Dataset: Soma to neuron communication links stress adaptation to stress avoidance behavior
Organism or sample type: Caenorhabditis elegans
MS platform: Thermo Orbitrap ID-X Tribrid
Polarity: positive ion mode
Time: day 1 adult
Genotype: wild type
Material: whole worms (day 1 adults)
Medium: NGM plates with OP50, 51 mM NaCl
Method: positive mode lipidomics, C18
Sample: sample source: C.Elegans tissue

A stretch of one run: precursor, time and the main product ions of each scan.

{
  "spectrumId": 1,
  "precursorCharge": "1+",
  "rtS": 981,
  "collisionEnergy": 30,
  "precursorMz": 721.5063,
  "msms": [[579.5620, 100], [580.5734, 81], [199.1354, 43], [101.0854, 39], [295.8818, 36]]
}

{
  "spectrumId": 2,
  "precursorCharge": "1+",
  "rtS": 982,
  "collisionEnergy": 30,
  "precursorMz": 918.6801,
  "msms": [[184.0732, 100], [133.3498, 40], [834.8690, 37], [430.2776, 34], [111.2318, 32], [109.3479, 32]]
}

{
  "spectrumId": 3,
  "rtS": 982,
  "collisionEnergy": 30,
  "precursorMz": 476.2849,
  "msms": [[95.4494, 100], [79.8472, 99], [141.5961, 92], [111.3349, 91], [401.4910, 89], [69.1938, 88], [78.8524, 86], [67.0249, 83], [56.2946, 79]]
}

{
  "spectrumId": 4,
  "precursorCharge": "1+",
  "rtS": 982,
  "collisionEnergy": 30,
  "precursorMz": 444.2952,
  "msms": [[109.1009, 100], [102.1279, 99], [102.0047, 95], [155.9218, 89]]
}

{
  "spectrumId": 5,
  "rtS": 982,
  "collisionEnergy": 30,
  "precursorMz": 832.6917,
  "msms": [[184.0730, 100], [185.0773, 7], [186.0784, 7], [604.5786, 6], [88.1121, 5], [774.6385, 4], [691.5590, 2], [98.1044, 2], [791.0350, 2], [298.7811, 2]]
}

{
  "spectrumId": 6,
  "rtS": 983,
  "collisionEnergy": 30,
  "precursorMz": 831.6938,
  "msms": [[184.0731, 100], [185.0765, 26], [186.0776, 16], [603.5678, 11], [88.1120, 7], [97.1012, 3], [595.2186, 2], [111.1172, 2]]
}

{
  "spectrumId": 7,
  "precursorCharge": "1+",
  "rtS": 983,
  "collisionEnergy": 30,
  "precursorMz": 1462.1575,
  "msms": [[603.5710, 100], [577.5552, 88], [604.5754, 12], [578.5574, 10], [184.0737, 5], [294.2791, 3], [603.7011, 3], [321.3121, 2], [308.2952, 2]]
}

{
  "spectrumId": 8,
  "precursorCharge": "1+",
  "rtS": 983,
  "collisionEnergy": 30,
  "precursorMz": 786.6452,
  "msms": [[184.0730, 100], [250.2518, 5], [645.5790, 3], [588.5707, 3], [86.0967, 2], [238.2532, 2]]
}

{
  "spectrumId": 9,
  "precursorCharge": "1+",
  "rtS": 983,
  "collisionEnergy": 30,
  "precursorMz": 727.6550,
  "msms": [[231.7871, 100], [610.5114, 97], [251.5384, 87], [212.2847, 82], [107.8036, 79], [267.8097, 77]]
}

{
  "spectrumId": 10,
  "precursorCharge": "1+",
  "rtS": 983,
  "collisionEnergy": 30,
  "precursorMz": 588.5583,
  "msms": [[346.3371, 100], [294.2728, 91], [250.2525, 86], [439.4901, 70]]
}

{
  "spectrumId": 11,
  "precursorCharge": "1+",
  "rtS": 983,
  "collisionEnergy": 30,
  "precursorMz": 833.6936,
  "msms": [[184.0732, 100], [185.0765, 11], [775.6419, 6], [88.1123, 5]]
}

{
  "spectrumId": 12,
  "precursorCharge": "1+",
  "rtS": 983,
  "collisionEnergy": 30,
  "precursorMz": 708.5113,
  "msms": [[495.2659, 100], [551.3261, 93], [607.3918, 83], [663.4544, 38], [496.2689, 26], [439.2043, 21], [608.4020, 15], [544.9316, 14], [424.5009, 13]]
}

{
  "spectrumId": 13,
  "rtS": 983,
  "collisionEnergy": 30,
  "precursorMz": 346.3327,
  "msms": [[80.9637, 100], [196.3067, 91], [82.2329, 81]]
}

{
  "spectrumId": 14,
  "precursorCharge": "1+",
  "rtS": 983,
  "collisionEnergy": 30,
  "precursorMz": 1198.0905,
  "msms": [[226.6728, 100], [166.1598, 92]]
}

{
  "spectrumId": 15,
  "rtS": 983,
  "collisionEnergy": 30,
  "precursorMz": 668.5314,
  "msms": [[668.5335, 100], [173.9458, 21], [144.8944, 20], [92.0408, 19]]
}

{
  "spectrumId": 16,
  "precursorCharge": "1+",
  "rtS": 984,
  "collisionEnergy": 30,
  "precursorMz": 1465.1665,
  "msms": [[578.5646, 100], [605.5745, 76], [604.5760, 68], [184.0746, 54], [603.5752, 51], [579.5645, 50], [577.5544, 29], [1199.8477, 26], [669.3572, 26], [261.3044, 23]]
}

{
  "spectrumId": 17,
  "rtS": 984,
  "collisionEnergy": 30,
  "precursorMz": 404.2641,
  "msms": [[88.1119, 100], [107.6315, 77], [66.2598, 63], [172.4695, 58], [74.7157, 56], [129.2426, 52], [71.7134, 52], [130.6078, 49], [110.8878, 49], [98.7438, 45]]
}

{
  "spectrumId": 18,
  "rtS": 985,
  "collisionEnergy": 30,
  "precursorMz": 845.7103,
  "msms": [[339.2890, 100], [102.1276, 65], [340.2929, 59], [184.0729, 40], [603.5706, 25], [365.3518, 23], [366.3572, 19], [590.5604, 17], [121.1017, 16], [469.2473, 15]]
}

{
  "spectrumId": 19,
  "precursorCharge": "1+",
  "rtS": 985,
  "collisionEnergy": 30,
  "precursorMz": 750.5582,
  "msms": [[88.1119, 100], [184.0743, 31], [465.3229, 19], [422.4001, 8], [716.5751, 8]]
}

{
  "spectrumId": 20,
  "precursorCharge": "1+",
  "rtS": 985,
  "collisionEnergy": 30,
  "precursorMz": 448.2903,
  "msms": [[88.1120, 100], [113.8828, 33], [246.0847, 29], [95.0851, 29], [97.0637, 28], [443.0497, 28]]
}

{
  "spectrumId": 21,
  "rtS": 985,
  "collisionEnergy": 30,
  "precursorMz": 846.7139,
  "msms": [[102.1280, 100], [184.0729, 68], [604.5752, 49], [127.9086, 40], [339.8093, 40], [422.8649, 40]]
}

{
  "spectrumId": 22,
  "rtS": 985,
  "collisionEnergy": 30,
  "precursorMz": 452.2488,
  "msms": [[89.0593, 100], [239.1494, 92], [133.0863, 91], [333.1945, 68]]
}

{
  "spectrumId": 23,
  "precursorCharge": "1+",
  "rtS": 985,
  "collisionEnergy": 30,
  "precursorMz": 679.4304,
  "msms": [[511.2431, 100], [455.1835, 21], [512.2429, 8], [539.4653, 5], [334.2535, 5], [121.0467, 4], [90.0347, 4]]
}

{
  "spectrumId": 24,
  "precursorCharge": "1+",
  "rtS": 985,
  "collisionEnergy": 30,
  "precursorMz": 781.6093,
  "msms": [[118.1221, 100], [310.0561, 97], [197.4941, 95]]
}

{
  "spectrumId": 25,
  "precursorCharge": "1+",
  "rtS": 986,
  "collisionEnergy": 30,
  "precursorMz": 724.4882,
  "msms": [[511.2415, 100], [290.1793, 59], [84.7415, 54], [80.1577, 53], [82.3035, 52], [107.2724, 49]]
}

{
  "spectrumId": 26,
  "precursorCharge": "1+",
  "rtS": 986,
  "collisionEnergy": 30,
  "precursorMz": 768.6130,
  "msms": [[184.0729, 100], [250.2537, 53], [490.4388, 34], [181.9032, 31], [281.1354, 27]]
}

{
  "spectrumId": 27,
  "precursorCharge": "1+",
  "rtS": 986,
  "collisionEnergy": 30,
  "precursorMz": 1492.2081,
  "msms": [[184.0729, 100], [774.6382, 9], [715.9733, 4], [537.1956, 4], [175.9843, 3], [246.2063, 3]]
}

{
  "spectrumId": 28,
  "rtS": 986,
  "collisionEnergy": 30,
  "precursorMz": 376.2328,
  "msms": [[88.1120, 100], [59.0601, 58], [223.1474, 51], [123.0703, 49]]
}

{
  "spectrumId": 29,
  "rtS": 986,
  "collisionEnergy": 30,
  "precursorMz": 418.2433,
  "msms": [[88.1118, 100], [369.2849, 53], [227.8386, 49], [69.1006, 47], [413.8105, 46], [88.9104, 46]]
}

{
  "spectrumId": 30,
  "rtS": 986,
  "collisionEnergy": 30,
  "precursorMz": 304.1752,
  "msms": [[290.8642, 100], [69.2098, 99], [99.2616, 96], [92.9247, 95]]
}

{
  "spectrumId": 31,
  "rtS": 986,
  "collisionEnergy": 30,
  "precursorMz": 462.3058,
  "msms": [[59.0603, 100], [88.1121, 85], [331.3221, 76], [287.9384, 72], [152.8939, 69]]
}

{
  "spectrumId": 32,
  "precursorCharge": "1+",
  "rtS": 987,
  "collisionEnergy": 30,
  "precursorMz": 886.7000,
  "msms": [[184.0731, 100], [755.5922, 15], [139.9825, 13], [102.8411, 12], [94.4158, 12]]
}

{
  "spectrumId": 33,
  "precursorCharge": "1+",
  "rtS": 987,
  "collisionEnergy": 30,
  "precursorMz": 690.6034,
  "msms": [[571.4680, 100], [641.2427, 97], [90.0543, 93], [315.1393, 85], [218.8719, 83], [569.8359, 82], [360.8970, 82], [622.5815, 80], [161.9703, 78], [307.1811, 73]]
}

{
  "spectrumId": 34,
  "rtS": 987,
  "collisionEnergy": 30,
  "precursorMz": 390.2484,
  "msms": [[149.0232, 100], [167.0341, 16], [88.1116, 13], [159.0839, 7], [59.9432, 7], [76.9257, 7]]
}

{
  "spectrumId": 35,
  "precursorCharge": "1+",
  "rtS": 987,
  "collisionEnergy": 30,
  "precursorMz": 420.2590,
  "msms": [[59.0602, 100], [88.1116, 87], [351.0488, 80], [417.7171, 74], [337.0367, 71]]
}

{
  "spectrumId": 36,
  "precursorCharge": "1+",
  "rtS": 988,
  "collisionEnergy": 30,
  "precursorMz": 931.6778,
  "msms": [[529.1990, 100], [147.5847, 92], [402.4778, 86], [100.7285, 86], [154.4874, 85], [129.0083, 81]]
}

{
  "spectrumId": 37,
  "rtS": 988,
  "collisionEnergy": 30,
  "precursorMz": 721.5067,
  "msms": [[579.5624, 100], [580.5667, 96], [85.1012, 88], [578.5603, 54], [457.8749, 21]]
}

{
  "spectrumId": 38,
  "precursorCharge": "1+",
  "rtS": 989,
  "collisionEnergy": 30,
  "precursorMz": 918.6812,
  "msms": [[184.0734, 100], [786.0670, 46], [97.0728, 44], [729.9029, 42]]
}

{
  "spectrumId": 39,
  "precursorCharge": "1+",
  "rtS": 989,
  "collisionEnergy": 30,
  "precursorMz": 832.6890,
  "msms": [[184.0726, 100], [495.5981, 15], [185.0762, 15], [449.1328, 14], [318.2726, 13]]
}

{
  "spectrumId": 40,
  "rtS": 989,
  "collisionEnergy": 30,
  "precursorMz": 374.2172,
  "msms": [[88.1122, 100], [240.1929, 72], [74.0962, 69], [195.1925, 58], [165.0083, 58]]
}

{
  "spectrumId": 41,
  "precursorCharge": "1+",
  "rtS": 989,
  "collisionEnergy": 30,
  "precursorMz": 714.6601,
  "msms": [[97.1007, 100], [113.0591, 95], [353.1910, 93], [91.9582, 84], [372.9907, 83], [378.8640, 83]]
}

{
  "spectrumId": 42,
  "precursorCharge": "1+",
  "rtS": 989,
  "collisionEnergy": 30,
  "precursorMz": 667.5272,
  "msms": [[667.5325, 100], [88.1123, 31], [437.5135, 28], [128.0654, 27], [650.6938, 27]]
}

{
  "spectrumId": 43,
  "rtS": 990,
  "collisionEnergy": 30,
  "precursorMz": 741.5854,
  "msms": [[164.0088, 100], [698.5212, 92], [159.1019, 90], [189.1626, 83], [421.3336, 73], [337.2742, 72], [132.0879, 72], [107.0858, 65], [236.0498, 61]]
}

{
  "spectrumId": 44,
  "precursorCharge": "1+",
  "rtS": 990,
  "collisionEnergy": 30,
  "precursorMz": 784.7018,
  "msms": [[102.1274, 100], [184.0733, 6], [250.2519, 2]]
}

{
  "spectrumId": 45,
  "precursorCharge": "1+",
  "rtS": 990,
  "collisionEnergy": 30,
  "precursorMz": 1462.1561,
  "msms": [[339.2875, 100], [340.2933, 65], [603.5711, 32], [577.5513, 23], [184.0737, 19], [393.2953, 18], [608.2659, 16], [633.4968, 16], [158.9226, 15], [517.3937, 14]]
}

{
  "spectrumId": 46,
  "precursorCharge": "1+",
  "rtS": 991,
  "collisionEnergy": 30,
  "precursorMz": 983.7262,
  "msms": [[666.6365, 100], [282.0746, 41], [268.2645, 40], [684.6460, 25], [157.0448, 19], [198.0515, 19], [178.9851, 18]]
}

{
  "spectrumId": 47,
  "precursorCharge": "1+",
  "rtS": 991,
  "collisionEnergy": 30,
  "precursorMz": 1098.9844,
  "msms": [[173.0805, 100], [463.4484, 6], [174.0840, 3], [479.9168, 3]]
}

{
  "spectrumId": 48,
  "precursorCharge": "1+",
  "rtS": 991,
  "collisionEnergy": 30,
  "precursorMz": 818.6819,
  "msms": [[184.0731, 100], [185.0765, 12], [86.0962, 3], [124.9994, 2], [88.1120, 2]]
}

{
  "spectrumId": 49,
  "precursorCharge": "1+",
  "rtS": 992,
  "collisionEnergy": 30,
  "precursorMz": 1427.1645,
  "msms": [[184.0727, 100], [1199.6105, 61], [668.9352, 43], [585.7219, 42], [155.1904, 41]]
}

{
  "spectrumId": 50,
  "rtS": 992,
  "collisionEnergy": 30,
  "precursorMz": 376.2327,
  "msms": [[105.6845, 100], [212.3114, 94], [217.9662, 94]]
}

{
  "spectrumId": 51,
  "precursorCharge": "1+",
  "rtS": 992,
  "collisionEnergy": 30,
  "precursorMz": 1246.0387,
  "msms": [[705.5643, 100], [318.0052, 26], [169.9464, 26], [161.8096, 24], [578.3247, 23]]
}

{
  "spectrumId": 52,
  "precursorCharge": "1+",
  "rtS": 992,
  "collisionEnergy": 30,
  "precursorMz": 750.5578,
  "msms": [[88.1119, 100], [314.1429, 9], [534.6815, 8], [191.1000, 8], [312.0471, 7]]
}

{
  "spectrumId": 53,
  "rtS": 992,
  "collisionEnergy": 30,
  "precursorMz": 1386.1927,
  "msms": [[1150.5306, 100], [181.9916, 89], [375.8713, 83]]
}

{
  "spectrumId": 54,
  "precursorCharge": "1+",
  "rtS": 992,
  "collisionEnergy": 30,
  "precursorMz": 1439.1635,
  "msms": [[184.0731, 100], [339.2896, 65], [190.2937, 34]]
}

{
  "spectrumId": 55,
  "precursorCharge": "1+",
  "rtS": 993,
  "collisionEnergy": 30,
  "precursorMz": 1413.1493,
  "msms": [[339.2891, 100], [392.2925, 27], [340.2924, 7], [589.5554, 7], [307.3002, 6], [708.0228, 4], [294.3141, 4], [1239.9473, 3]]
}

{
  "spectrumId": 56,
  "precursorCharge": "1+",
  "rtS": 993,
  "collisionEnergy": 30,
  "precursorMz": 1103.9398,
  "msms": [[563.4637, 100], [564.4751, 10], [563.5658, 5], [166.7908, 5], [235.2993, 4], [488.2506, 4], [1091.5701, 4], [930.7920, 4], [156.0014, 4]]
}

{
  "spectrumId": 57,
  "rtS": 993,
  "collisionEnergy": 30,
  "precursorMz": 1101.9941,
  "msms": [[173.0813, 100], [526.0106, 77], [1033.9207, 77], [554.1824, 66], [330.8115, 65]]
}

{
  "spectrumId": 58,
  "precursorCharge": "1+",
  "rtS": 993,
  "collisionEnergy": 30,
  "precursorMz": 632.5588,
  "msms": [[632.5580, 100], [597.9391, 1]]
}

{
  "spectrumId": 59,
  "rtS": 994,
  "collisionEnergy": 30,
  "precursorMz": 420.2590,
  "msms": [[276.8764, 100], [50.9659, 99], [229.7827, 94], [277.1663, 90]]
}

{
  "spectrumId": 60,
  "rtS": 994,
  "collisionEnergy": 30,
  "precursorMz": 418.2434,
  "msms": [[61.7139, 100], [89.7786, 97], [185.7633, 87]]
}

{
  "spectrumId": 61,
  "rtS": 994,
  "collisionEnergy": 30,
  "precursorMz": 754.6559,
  "msms": [[164.0080, 100], [711.5242, 70], [120.9665, 47], [591.5632, 24], [109.1012, 16], [604.3081, 15]]
}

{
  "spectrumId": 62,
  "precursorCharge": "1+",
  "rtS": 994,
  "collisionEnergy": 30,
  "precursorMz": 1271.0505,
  "msms": [[339.2876, 100], [402.7573, 44], [940.5514, 42], [446.0990, 40], [235.1243, 37], [175.1472, 32]]
}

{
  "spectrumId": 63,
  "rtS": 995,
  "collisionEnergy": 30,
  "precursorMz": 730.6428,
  "msms": [[339.2890, 100], [392.2921, 20], [340.2923, 8], [294.3153, 6], [95.0853, 6], [97.1010, 5], [135.1166, 5], [83.0854, 4], [109.1010, 4], [81.0697, 4]]
}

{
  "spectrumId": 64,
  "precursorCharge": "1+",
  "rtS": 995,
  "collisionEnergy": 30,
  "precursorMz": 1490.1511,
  "msms": [[619.5656, 100], [339.2892, 38], [392.2920, 10], [620.5667, 8], [184.0738, 4], [619.6959, 4], [265.2514, 3], [308.2931, 3], [340.2938, 3], [589.5609, 3]]
}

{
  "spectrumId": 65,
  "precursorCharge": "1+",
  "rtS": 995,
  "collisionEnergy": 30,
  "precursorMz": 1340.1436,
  "msms": [[339.2892, 100], [392.2926, 24], [307.2997, 10], [589.5576, 5], [294.3141, 5], [340.2935, 3], [247.2432, 3], [663.3016, 3], [868.3981, 3]]
}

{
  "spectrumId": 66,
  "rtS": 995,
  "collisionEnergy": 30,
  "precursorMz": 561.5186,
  "msms": [[238.2525, 100], [222.2212, 26], [113.0593, 26], [224.2379, 23], [253.2727, 19], [73.8929, 17]]
}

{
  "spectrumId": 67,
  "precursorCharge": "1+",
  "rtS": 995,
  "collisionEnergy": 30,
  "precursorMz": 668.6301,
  "msms": [[526.0618, 100], [394.6252, 92], [274.0742, 91], [86.7756, 90], [98.8450, 89]]
}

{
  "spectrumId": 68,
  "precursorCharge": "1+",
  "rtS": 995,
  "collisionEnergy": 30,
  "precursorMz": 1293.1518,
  "msms": [[420.0334, 100], [324.5895, 98], [299.2848, 94], [294.4208, 91]]
}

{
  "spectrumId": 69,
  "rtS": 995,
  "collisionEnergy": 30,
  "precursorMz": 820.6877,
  "msms": [[184.0731, 100], [185.0765, 30], [186.0779, 18], [86.0965, 3], [124.9998, 3], [187.0806, 2]]
}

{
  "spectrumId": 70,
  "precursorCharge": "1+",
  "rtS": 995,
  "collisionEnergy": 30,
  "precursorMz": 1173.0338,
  "msms": [[632.5649, 100], [646.2287, 62], [206.7281, 59], [144.4518, 59], [551.0944, 59]]
}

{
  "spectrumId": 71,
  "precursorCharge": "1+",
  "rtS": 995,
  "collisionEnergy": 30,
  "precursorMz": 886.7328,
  "msms": [[184.0734, 100], [203.8035, 19], [580.7169, 16], [93.9604, 16]]
}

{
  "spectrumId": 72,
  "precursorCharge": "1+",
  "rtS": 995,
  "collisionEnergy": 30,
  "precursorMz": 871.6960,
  "msms": [[176.0555, 100], [116.0342, 72], [612.6399, 33], [164.9046, 32], [558.4293, 31], [689.9352, 30], [281.1920, 28]]
}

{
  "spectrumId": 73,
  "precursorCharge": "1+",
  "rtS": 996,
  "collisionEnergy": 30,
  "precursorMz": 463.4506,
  "msms": [[83.0491, 100], [113.0594, 47], [57.0698, 37], [85.1012, 36], [459.7469, 32], [204.0426, 28]]
}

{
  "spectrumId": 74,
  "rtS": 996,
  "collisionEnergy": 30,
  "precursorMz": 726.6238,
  "msms": [[399.2635, 100], [231.0086, 87], [80.9374, 86], [101.1135, 81]]
}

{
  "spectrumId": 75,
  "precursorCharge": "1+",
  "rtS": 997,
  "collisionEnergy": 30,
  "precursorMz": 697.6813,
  "msms": [[88.1119, 100], [380.8396, 33], [592.8117, 29], [302.1048, 28], [197.1774, 26], [155.9638, 25], [335.7184, 25], [160.9111, 25]]
}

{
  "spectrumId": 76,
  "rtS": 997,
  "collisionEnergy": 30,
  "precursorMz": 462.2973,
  "msms": [[95.6845, 100], [131.5950, 98], [107.3948, 94], [68.2576, 87]]
}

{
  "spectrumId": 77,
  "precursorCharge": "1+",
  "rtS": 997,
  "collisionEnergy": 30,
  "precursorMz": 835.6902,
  "msms": [[184.0731, 100], [458.1928, 3], [550.8018, 3], [273.0144, 3], [514.8475, 3], [377.7859, 3], [557.5641, 2]]
}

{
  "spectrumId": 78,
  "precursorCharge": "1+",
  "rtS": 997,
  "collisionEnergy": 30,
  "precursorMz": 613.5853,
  "msms": [[133.0859, 100], [595.5805, 91], [251.2550, 72], [88.1120, 62], [89.0592, 58], [250.2542, 50], [268.2625, 48], [176.8943, 41], [141.1293, 39], [103.9620, 36]]
}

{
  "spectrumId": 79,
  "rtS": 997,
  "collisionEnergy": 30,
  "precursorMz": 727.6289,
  "msms": [[113.0596, 100], [118.1228, 99], [147.1146, 56], [188.2273, 53]]
}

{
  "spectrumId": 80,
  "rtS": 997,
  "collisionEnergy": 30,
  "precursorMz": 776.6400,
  "msms": [[184.0732, 100], [185.0765, 13], [86.0963, 3]]
}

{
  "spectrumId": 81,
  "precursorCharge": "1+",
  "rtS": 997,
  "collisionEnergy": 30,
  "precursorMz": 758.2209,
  "msms": [[299.0615, 100], [359.0280, 59], [281.0511, 59], [149.0446, 52], [355.0696, 39], [415.0364, 37], [341.0178, 33], [221.0842, 31], [239.0947, 26], [170.0575, 21]]
}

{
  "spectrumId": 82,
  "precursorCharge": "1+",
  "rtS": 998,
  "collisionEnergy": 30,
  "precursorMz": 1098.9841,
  "msms": [[589.5518, 100], [351.2734, 95], [1005.0397, 94], [869.1680, 93], [164.9259, 92], [192.9423, 92], [573.0252, 90], [389.0397, 89], [422.7157, 88], [566.6682, 88]]
}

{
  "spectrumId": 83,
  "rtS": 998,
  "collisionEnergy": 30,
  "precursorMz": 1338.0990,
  "msms": [[339.2920, 100], [576.3474, 64], [1047.5049, 60], [1136.6172, 60]]
}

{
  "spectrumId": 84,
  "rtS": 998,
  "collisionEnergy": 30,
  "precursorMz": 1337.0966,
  "msms": [[339.2885, 100], [212.4927, 27], [176.6536, 27], [243.5330, 27], [646.2307, 27], [145.3398, 26], [288.6321, 25]]
}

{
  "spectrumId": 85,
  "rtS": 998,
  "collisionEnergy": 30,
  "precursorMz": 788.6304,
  "msms": [[184.0733, 100], [185.0764, 11], [86.0962, 3]]
}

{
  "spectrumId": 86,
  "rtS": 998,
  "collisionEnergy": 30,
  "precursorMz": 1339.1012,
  "msms": [[339.2927, 100], [1269.2931, 91], [184.0826, 90], [197.9707, 79], [843.0367, 76]]
}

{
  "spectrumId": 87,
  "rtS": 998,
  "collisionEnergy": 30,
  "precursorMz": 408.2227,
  "msms": [[70.0797, 100], [50.0223, 85], [58.8916, 84], [352.7640, 80]]
}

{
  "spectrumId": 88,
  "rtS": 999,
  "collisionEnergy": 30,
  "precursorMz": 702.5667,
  "msms": [[133.0860, 100], [89.0598, 86], [95.0850, 27], [239.9420, 21]]
}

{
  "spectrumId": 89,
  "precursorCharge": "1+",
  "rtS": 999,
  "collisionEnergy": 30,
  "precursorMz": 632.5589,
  "msms": [[632.5598, 100], [216.8429, 5], [74.0479, 5], [95.0967, 5]]
}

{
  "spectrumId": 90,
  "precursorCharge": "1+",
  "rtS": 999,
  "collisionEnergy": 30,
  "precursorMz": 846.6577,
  "msms": [[591.5742, 100], [184.0730, 59], [158.1291, 27], [592.5739, 14], [128.9414, 10]]
}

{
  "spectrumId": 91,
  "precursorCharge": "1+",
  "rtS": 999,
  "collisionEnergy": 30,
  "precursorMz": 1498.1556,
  "msms": [[363.2892, 100], [339.2914, 49], [337.6084, 25], [1068.6198, 25]]
}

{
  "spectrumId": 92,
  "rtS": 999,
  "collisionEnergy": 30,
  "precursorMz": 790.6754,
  "msms": [[184.0730, 100], [185.0764, 13], [186.0776, 8], [86.0963, 3]]
}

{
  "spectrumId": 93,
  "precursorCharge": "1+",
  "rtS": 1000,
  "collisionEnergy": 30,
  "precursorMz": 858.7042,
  "msms": [[184.0737, 100], [792.9634, 93], [129.3782, 91], [148.2182, 85], [92.6426, 82]]
}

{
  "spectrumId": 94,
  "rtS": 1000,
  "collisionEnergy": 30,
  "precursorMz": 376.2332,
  "msms": [[97.0654, 100], [56.4964, 93], [80.3757, 84], [139.7877, 79], [358.9120, 77]]
}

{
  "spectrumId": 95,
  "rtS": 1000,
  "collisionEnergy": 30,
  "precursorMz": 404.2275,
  "msms": [[88.1120, 100], [101.0609, 50], [252.2024, 42], [113.0596, 40], [67.0041, 39]]
}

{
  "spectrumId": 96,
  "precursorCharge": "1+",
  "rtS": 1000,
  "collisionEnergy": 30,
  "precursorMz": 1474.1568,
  "msms": [[603.5778, 100], [731.8934, 57], [184.0722, 55], [445.5021, 51], [280.7233, 43], [724.4891, 42], [385.0435, 41], [213.2136, 40]]
}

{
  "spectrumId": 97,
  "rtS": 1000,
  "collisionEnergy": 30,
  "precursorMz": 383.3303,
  "msms": [[383.3310, 100], [138.2245, 19], [234.4897, 18], [51.0375, 17], [62.0647, 16], [57.2325, 16]]
}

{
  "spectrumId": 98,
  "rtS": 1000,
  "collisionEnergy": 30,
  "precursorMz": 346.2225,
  "msms": [[101.5853, 100], [277.1226, 89], [93.2299, 84], [320.3057, 84], [108.9702, 83]]
}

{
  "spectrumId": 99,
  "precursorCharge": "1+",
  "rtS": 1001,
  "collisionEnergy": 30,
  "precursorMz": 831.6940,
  "msms": [[102.1275, 100], [184.0736, 49], [339.2888, 25], [652.6299, 15], [752.1540, 9], [455.4440, 9], [133.1763, 9], [217.8576, 9]]
}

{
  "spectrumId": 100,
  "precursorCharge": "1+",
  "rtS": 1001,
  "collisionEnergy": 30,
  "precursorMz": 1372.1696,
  "msms": [[339.2890, 100], [392.2931, 26], [314.8459, 8], [589.5560, 7], [317.0491, 7]]
}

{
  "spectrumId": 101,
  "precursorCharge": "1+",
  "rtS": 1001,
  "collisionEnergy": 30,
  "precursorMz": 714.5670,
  "msms": [[395.3171, 100], [117.0547, 54], [95.0855, 35], [630.4540, 31], [201.1619, 29], [189.1603, 28], [679.5287, 28], [149.1201, 28], [187.1471, 27], [107.0857, 27]]
}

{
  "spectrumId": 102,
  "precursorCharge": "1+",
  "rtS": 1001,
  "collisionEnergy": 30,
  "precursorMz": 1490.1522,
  "msms": [[619.5673, 100], [339.2895, 56], [184.0743, 27], [618.5887, 27], [945.0087, 22], [1335.1960, 21], [313.7002, 19], [391.3999, 19]]
}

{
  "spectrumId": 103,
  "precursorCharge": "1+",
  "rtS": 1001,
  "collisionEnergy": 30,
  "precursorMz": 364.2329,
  "msms": [[319.1256, 100], [286.1917, 80], [260.0349, 75], [157.0183, 75]]
}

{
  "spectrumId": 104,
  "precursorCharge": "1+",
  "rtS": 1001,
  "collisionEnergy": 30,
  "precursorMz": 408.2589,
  "msms": [[87.2947, 100], [139.5013, 98], [231.4098, 94], [180.2886, 87], [198.2249, 86], [52.3855, 84], [97.5695, 78]]
}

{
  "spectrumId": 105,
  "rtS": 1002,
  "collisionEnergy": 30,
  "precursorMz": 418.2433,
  "msms": [[88.1119, 100], [388.7282, 49], [81.0634, 42], [59.0606, 40], [102.1263, 37]]
}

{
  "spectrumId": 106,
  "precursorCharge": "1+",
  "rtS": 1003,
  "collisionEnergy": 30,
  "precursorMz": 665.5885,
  "msms": [[665.5873, 100], [497.2699, 7], [496.2667, 7], [73.9544, 5], [553.3333, 5], [552.3377, 3], [441.2044, 3], [135.0450, 3], [443.4665, 3], [74.0190, 3]]
}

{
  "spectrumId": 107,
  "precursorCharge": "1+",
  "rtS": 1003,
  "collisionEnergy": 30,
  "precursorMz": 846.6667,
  "msms": [[591.5705, 100], [184.0733, 88], [158.1291, 18], [185.0771, 12], [203.7579, 11], [697.8973, 11], [588.6153, 11], [586.4409, 11], [114.0167, 10]]
}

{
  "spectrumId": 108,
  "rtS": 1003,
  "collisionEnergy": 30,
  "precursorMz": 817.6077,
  "msms": [[184.0732, 100], [185.0764, 3], [86.0963, 3]]
}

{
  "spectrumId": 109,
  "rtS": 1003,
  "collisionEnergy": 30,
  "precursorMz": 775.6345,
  "msms": [[184.0731, 100], [605.5496, 27], [185.0768, 5], [86.0966, 3], [109.1007, 2]]
}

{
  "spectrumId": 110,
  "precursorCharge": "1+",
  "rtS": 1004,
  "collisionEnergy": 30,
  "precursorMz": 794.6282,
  "msms": [[184.0740, 100], [132.1384, 59], [794.6178, 58], [137.0589, 30]]
}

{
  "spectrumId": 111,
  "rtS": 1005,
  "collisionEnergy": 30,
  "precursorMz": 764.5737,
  "msms": [[102.1275, 100], [184.0734, 17], [479.3423, 12], [623.5761, 10], [654.7100, 9], [496.5314, 9]]
}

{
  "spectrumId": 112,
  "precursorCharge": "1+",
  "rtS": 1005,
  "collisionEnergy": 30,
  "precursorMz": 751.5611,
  "msms": [[88.1119, 100], [627.5838, 17], [531.3107, 8], [367.0509, 8], [164.0088, 8], [325.8560, 7], [436.7919, 7]]
}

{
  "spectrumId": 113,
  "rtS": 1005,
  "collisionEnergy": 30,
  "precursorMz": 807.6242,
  "msms": [[184.0730, 100], [601.1639, 17], [421.4926, 17], [467.0343, 17], [172.0127, 15], [400.9107, 15]]
}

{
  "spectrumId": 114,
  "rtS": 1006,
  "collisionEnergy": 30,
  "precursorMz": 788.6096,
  "msms": [[184.0733, 100], [185.0765, 10], [86.0963, 3]]
}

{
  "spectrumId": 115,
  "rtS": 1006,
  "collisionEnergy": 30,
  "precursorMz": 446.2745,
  "msms": [[88.1121, 100], [320.5136, 98], [283.4806, 98], [265.4365, 97], [53.3293, 91], [172.4035, 90], [56.8221, 90], [166.1829, 88], [199.8570, 85]]
}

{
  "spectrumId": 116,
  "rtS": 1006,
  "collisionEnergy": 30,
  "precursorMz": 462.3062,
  "msms": [[74.1235, 100], [57.8756, 96], [298.1505, 88], [176.1870, 87], [135.5528, 81]]
}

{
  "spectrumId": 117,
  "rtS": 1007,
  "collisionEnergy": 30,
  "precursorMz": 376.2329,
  "msms": [[76.9580, 100], [147.8888, 89], [74.0189, 86], [268.8346, 86]]
}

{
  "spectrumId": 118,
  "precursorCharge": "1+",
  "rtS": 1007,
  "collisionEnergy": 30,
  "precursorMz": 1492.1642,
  "msms": [[619.5652, 100], [591.5709, 82], [620.5660, 12], [592.5739, 11], [308.2951, 5], [619.6967, 3], [184.0732, 3], [267.2680, 2], [619.4315, 2]]
}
